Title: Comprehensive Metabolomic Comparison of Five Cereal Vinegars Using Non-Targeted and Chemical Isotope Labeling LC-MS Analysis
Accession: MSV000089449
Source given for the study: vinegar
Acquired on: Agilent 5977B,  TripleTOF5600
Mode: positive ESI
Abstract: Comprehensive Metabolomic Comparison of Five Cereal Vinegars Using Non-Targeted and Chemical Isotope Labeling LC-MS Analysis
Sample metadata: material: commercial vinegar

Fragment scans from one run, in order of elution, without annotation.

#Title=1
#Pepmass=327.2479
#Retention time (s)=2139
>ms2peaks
77.047; 42
80.974; 194
98.983; 1000
137.023; 169
152.060; 533
153.069; 356
168.057; 218
215.021; 669
228.099; 217
233.022; 293
233.042; 110
251.054; 418
327.246; 694
$$$$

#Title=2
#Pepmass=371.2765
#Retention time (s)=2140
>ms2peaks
55.056; 52
71.085; 67
73.049; 286
101.060; 90
111.044; 128
129.054; 232
149.042; 63
178.965; 76
222.941; 109
248.986; 197
250.970; 630
252.947; 83
265.023; 167
266.998; 1000
281.050; 275
339.031; 120
355.073; 544
355.095; 57
$$$$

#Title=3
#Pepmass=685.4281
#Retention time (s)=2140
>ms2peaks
148.070; 87
207.028; 237
208.035; 114
221.081; 262
222.083; 83
266.998; 131
267.995; 112
281.053; 80
341.010; 738
342.020; 669
355.060; 91
355.078; 106
356.068; 250
400.986; 86
429.087; 455
430.089; 1000
683.037; 75
685.437; 899
$$$$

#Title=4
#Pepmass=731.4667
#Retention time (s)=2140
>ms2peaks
551.492; 694
663.490; 781
731.475; 1000
$$$$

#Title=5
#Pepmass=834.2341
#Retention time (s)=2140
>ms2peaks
73.049; 20
147.058; 67
209.032; 17
221.084; 108
222.091; 88
281.040; 160
282.049; 179
328.961; 21
341.016; 65
356.074; 101
357.066; 198
371.095; 68
429.092; 24
834.233; 1000
$$$$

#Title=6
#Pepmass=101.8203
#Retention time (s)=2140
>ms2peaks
58.067; 1000
72.081; 105
74.096; 172
$$$$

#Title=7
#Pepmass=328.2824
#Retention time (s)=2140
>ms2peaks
98.981; 115
98.989; 345
152.065; 570
153.068; 1000
221.081; 515
233.031; 793
$$$$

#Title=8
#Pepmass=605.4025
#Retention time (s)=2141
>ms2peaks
397.296; 51
447.295; 123
605.404; 1000
$$$$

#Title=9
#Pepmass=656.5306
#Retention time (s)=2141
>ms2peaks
89.061; 118
100.077; 83
133.082; 72
177.110; 172
283.281; 105
313.311; 185
400.352; 42
400.367; 125
437.192; 44
509.450; 94
639.474; 211
639.500; 1000
656.531; 863
$$$$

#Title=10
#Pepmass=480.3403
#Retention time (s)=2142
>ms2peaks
89.062; 33
98.992; 35
249.139; 111
307.184; 477
308.178; 62
308.196; 185
434.331; 113
480.336; 1000
$$$$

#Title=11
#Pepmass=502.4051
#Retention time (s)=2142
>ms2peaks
88.075; 495
121.070; 116
359.207; 1000
$$$$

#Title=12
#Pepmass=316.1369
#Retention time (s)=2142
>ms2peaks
75.044; 105
316.135; 1000
$$$$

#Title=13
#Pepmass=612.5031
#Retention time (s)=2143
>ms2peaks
89.060; 107
221.085; 297
223.081; 144
267.003; 388
268.000; 163
268.998; 147
281.052; 335
283.046; 307
328.963; 162
355.073; 597
356.066; 156
356.082; 266
357.071; 1000
401.998; 110
402.982; 290
579.137; 174
595.474; 630
612.495; 511
$$$$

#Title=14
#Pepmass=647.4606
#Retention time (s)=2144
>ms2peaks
235.053; 30
291.122; 36
441.276; 56
441.292; 36
489.410; 28
527.371; 10
647.467; 1000
$$$$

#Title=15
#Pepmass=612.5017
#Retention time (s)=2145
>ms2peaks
73.048; 168
221.086; 240
223.077; 116
267.000; 224
267.999; 130
268.993; 292
281.052; 349
282.048; 132
283.052; 198
328.960; 111
355.070; 491
356.063; 462
356.081; 140
357.065; 1000
402.980; 174
417.027; 334
579.135; 133
595.473; 115
$$$$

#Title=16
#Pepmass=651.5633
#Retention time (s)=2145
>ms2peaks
115.090; 76
116.072; 46
351.303; 412
369.320; 55
377.314; 28
633.577; 179
651.568; 1000
$$$$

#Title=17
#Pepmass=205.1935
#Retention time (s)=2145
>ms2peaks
68.050; 69
87.047; 118
91.057; 281
132.070; 48
149.022; 1000
159.097; 53
$$$$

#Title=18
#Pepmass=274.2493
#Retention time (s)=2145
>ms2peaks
57.071; 49
70.066; 82
88.072; 43
102.093; 49
154.075; 42
171.037; 54
173.058; 64
183.036; 75
201.046; 1000
256.263; 269
$$$$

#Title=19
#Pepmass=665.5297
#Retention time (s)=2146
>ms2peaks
491.336; 759
495.284; 152
496.268; 1000
591.378; 333
663.362; 529
$$$$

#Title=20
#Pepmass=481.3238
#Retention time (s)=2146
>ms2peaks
295.121; 399
405.323; 467
464.410; 1000
481.322; 509
$$$$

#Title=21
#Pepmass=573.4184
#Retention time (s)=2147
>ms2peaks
146.996; 169
203.005; 794
411.337; 565
573.415; 1000
$$$$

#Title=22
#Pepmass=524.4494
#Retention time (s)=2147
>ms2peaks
71.088; 84
89.062; 157
97.108; 66
109.102; 70
133.088; 77
177.112; 393
240.276; 207
269.237; 55
357.338; 63
507.412; 1000
507.443; 233
524.446; 432
$$$$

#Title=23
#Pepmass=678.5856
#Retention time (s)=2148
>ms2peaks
291.228; 30
359.303; 34
660.579; 176
678.578; 1000
$$$$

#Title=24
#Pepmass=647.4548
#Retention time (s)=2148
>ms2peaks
347.165; 15
441.297; 26
647.453; 1000
$$$$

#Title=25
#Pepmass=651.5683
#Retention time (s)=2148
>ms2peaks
70.073; 298
115.084; 254
121.100; 261
351.303; 1000
351.323; 444
369.324; 684
377.317; 345
377.344; 691
$$$$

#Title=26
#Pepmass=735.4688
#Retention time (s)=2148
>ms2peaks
265.137; 62
309.130; 67
377.225; 371
393.219; 227
405.228; 1000
421.226; 235
436.236; 124
449.236; 782
505.258; 258
505.315; 344
533.315; 88
548.317; 269
577.308; 276
577.333; 996
593.336; 619
689.498; 301
735.462; 316
$$$$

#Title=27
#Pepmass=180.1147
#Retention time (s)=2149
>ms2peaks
65.042; 171
91.056; 270
109.028; 222
115.064; 456
133.086; 82
145.061; 85
152.064; 1000
178.071; 284
$$$$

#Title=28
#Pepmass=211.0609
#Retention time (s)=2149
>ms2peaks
70.068; 107
140.050; 379
168.072; 83
183.070; 260
184.091; 1000
194.067; 179
$$$$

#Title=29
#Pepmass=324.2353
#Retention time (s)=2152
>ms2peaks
59.051; 139
101.059; 117
201.044; 128
201.051; 234
279.082; 205
279.095; 1000
$$$$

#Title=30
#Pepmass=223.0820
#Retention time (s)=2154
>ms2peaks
149.019; 136
164.980; 107
190.998; 826
207.032; 1000
$$$$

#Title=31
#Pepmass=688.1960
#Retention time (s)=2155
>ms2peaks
207.031; 87
223.067; 78
296.096; 60
341.002; 112
342.019; 144
343.001; 185
343.018; 116
343.032; 120
356.075; 180
357.081; 164
402.976; 156
431.085; 211
431.124; 72
432.076; 153
433.086; 81
433.115; 126
686.039; 91
688.194; 1000
$$$$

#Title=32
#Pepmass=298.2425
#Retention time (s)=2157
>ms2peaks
58.067; 50
73.058; 57
249.984; 648
249.994; 209
282.043; 344
282.057; 1000
$$$$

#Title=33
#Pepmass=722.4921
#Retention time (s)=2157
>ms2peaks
60.083; 84
149.020; 929
398.290; 434
528.377; 1000
$$$$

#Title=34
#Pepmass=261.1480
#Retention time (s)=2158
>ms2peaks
107.965; 224
131.086; 739
134.975; 1000
149.029; 263
176.011; 857
$$$$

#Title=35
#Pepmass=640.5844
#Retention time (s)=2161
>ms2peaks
283.227; 31
283.260; 753
283.278; 177
311.290; 33
640.577; 1000
$$$$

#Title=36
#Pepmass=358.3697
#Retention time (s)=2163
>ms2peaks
152.065; 26
174.017; 83
229.037; 63
340.356; 309
341.100; 377
358.374; 1000
$$$$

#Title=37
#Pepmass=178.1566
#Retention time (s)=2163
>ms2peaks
77.047; 46
88.023; 197
91.055; 150
120.078; 57
134.095; 303
162.033; 133
162.044; 1000
163.041; 535
$$$$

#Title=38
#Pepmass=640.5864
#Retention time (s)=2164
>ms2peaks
283.265; 1000
310.322; 54
640.595; 596
$$$$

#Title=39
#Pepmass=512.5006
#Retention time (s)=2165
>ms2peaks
256.253; 62
256.267; 125
283.249; 87
283.270; 131
512.499; 1000
$$$$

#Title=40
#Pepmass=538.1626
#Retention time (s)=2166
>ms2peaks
73.048; 126
147.065; 178
208.051; 126
209.038; 173
249.991; 155
265.017; 318
267.000; 213
281.054; 972
282.046; 247
283.053; 1000
326.981; 197
328.948; 197
328.963; 207
417.035; 533
505.093; 135
505.115; 318
521.124; 323
538.171; 202
$$$$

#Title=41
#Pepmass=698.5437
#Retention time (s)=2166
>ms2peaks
221.090; 60
295.106; 92
311.293; 1000
681.471; 123
681.503; 70
681.533; 70
$$$$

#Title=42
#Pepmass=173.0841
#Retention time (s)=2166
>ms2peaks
55.031; 75
56.041; 228
60.999; 185
69.047; 337
70.055; 339
71.063; 738
72.988; 87
76.022; 542
88.011; 206
88.023; 301
103.031; 446
129.037; 269
143.065; 40
173.081; 1000
$$$$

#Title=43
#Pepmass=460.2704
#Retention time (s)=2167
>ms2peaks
91.059; 44
105.070; 72
107.089; 96
111.047; 74
119.087; 1000
135.077; 122
135.085; 271
147.061; 141
281.133; 156
415.198; 285
415.219; 190
415.245; 190
460.276; 200
$$$$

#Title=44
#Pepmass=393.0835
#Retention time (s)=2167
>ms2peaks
93.034; 77
94.039; 77
149.025; 1000
150.024; 778
151.025; 555
$$$$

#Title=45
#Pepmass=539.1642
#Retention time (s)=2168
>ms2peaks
147.066; 365
148.066; 258
250.982; 168
265.023; 197
267.008; 173
281.046; 316
282.058; 1000
283.051; 900
284.047; 611
327.963; 370
328.961; 261
329.973; 206
343.004; 224
418.030; 495
506.096; 442
522.131; 259
522.148; 259
539.165; 457
$$$$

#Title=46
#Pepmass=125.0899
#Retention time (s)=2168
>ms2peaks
57.938; 1000
63.002; 59
83.934; 170
84.049; 102
93.007; 394
98.962; 351
$$$$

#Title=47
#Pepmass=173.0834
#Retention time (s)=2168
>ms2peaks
56.042; 89
61.005; 56
69.048; 257
70.055; 179
71.060; 340
76.024; 610
103.034; 600
129.068; 27
130.047; 109
157.076; 90
158.058; 298
173.082; 1000
$$$$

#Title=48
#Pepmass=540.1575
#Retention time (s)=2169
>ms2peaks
147.069; 218
148.068; 109
149.064; 219
207.023; 97
225.054; 169
268.019; 184
281.052; 339
281.067; 113
282.054; 453
283.048; 1000
284.049; 492
285.047; 550
326.979; 162
328.962; 204
330.962; 552
507.102; 503
523.151; 206
540.152; 418
$$$$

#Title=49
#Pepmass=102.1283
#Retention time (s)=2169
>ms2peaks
58.067; 1000
72.081; 106
74.095; 170
102.125; 186
$$$$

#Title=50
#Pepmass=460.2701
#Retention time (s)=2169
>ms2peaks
107.083; 116
119.088; 702
135.080; 182
147.069; 109
281.156; 56
415.208; 1000
$$$$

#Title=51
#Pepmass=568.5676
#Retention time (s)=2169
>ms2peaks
102.093; 91
283.264; 121
283.277; 61
284.292; 796
311.294; 1000
312.328; 211
312.340; 53
566.747; 57
$$$$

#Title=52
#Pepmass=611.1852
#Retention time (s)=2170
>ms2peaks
73.047; 77
221.086; 245
222.083; 81
266.019; 84
267.000; 298
267.994; 117
268.008; 76
281.053; 198
282.053; 277
312.287; 132
355.071; 493
356.073; 1000
400.979; 145
401.980; 114
415.047; 110
416.039; 84
416.049; 116
611.182; 343
$$$$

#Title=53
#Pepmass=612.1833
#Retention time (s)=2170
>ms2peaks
73.052; 118
147.064; 94
221.086; 280
222.074; 74
223.072; 83
266.999; 218
267.994; 209
269.000; 327
281.048; 231
282.053; 196
283.046; 299
355.064; 574
356.069; 586
357.068; 1000
402.990; 223
417.043; 68
491.057; 74
612.189; 752
$$$$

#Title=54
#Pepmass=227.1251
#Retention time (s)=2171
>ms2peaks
55.057; 156
57.037; 53
105.070; 286
184.099; 332
227.125; 1000
$$$$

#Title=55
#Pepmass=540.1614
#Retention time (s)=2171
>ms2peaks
147.064; 280
149.059; 260
268.012; 116
281.059; 596
282.058; 224
282.075; 149
283.052; 1000
284.053; 704
285.048; 315
328.962; 161
328.978; 161
329.969; 129
330.961; 355
419.036; 146
507.101; 580
523.119; 203
523.143; 122
540.167; 124
$$$$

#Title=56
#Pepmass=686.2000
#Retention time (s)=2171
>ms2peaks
147.064; 122
148.066; 79
149.058; 88
209.031; 62
222.092; 97
223.069; 172
267.003; 118
267.020; 71
341.017; 572
343.001; 160
343.017; 133
355.076; 190
357.068; 245
429.089; 507
431.082; 179
431.107; 120
489.047; 96
686.199; 1000
$$$$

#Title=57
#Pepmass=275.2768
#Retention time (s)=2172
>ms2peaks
171.031; 35
201.043; 191
202.046; 563
275.275; 1000
$$$$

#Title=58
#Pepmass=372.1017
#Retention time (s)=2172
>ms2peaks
73.048; 259
129.055; 301
248.993; 179
250.969; 120
251.973; 120
266.996; 804
267.988; 527
268.006; 93
356.079; 1000
$$$$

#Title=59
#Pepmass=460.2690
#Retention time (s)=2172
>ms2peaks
119.086; 1000
133.064; 44
135.083; 201
135.095; 45
281.136; 193
415.190; 156
415.217; 352
$$$$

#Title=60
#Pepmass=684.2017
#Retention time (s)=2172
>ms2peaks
73.046; 81
147.070; 43
207.031; 147
221.085; 251
266.992; 115
267.011; 81
281.052; 236
299.066; 49
324.987; 114
341.014; 583
355.068; 471
400.991; 141
429.091; 1000
684.192; 284
$$$$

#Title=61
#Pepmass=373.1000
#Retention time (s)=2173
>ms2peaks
73.050; 112
252.964; 139
266.997; 107
268.998; 1000
269.011; 214
357.064; 617
$$$$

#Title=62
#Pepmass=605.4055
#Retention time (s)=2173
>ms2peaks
349.160; 109
447.299; 41
453.367; 14
475.318; 92
605.406; 1000
$$$$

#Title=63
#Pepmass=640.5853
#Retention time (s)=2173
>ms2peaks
283.230; 66
283.263; 805
640.582; 1000
$$$$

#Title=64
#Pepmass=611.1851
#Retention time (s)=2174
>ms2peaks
73.049; 144
221.086; 316
222.081; 179
266.999; 337
268.004; 338
281.049; 366
282.055; 318
327.961; 103
355.069; 514
356.071; 1000
356.097; 69
385.954; 124
400.988; 153
401.983; 234
416.047; 136
490.031; 118
578.129; 208
611.180; 870
$$$$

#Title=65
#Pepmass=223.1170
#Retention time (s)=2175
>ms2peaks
73.046; 78
149.025; 683
160.951; 115
162.967; 77
178.074; 40
191.001; 1000
207.032; 714
$$$$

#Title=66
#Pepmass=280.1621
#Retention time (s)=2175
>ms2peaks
57.072; 64
65.040; 90
93.037; 41
94.043; 83
121.029; 111
122.035; 94
129.070; 91
149.021; 1000
150.027; 861
171.032; 63
201.042; 158
202.050; 354
$$$$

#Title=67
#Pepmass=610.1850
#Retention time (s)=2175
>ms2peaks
73.049; 81
147.066; 90
207.031; 68
221.084; 247
250.967; 54
266.999; 374
281.052; 437
326.966; 76
339.040; 77
355.073; 1000
400.983; 198
415.039; 58
610.194; 272
$$$$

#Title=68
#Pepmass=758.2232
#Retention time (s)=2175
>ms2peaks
73.046; 56
147.064; 208
207.032; 95
221.082; 235
266.995; 86
267.002; 65
281.057; 1000
295.096; 45
324.981; 95
326.953; 95
341.002; 73
341.025; 183
355.056; 99
355.083; 124
415.019; 54
415.050; 81
429.085; 424
503.108; 148
$$$$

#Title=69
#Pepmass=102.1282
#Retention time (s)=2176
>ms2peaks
58.067; 1000
72.082; 75
74.098; 151
102.126; 168
$$$$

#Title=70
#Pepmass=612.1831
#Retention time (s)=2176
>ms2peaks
147.066; 126
221.091; 376
223.074; 97
266.996; 234
267.011; 138
268.001; 351
268.994; 352
281.042; 163
281.058; 174
282.051; 196
283.042; 219
328.978; 118
355.054; 220
355.074; 404
356.072; 588
357.072; 1000
402.977; 521
612.186; 514
$$$$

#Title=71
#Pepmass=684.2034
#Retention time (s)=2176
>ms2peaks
73.050; 92
147.062; 158
207.037; 203
221.085; 277
266.988; 85
267.001; 195
281.054; 200
295.094; 64
324.987; 81
325.005; 40
341.017; 1000
355.049; 49
355.070; 345
400.991; 209
406.341; 45
429.090; 892
445.133; 47
489.065; 91
$$$$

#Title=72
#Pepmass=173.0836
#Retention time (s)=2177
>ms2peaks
56.038; 52
61.005; 81
69.047; 260
69.053; 58
70.054; 232
71.062; 582
72.991; 89
76.022; 983
88.011; 277
90.900; 198
103.034; 720
158.065; 65
158.084; 87
171.082; 45
173.085; 1000
$$$$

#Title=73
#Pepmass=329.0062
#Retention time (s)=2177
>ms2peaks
80.972; 119
98.985; 1000
131.084; 101
$$$$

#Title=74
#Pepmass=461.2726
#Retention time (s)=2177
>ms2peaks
119.086; 222
121.032; 168
135.086; 59
149.023; 1000
311.277; 90
$$$$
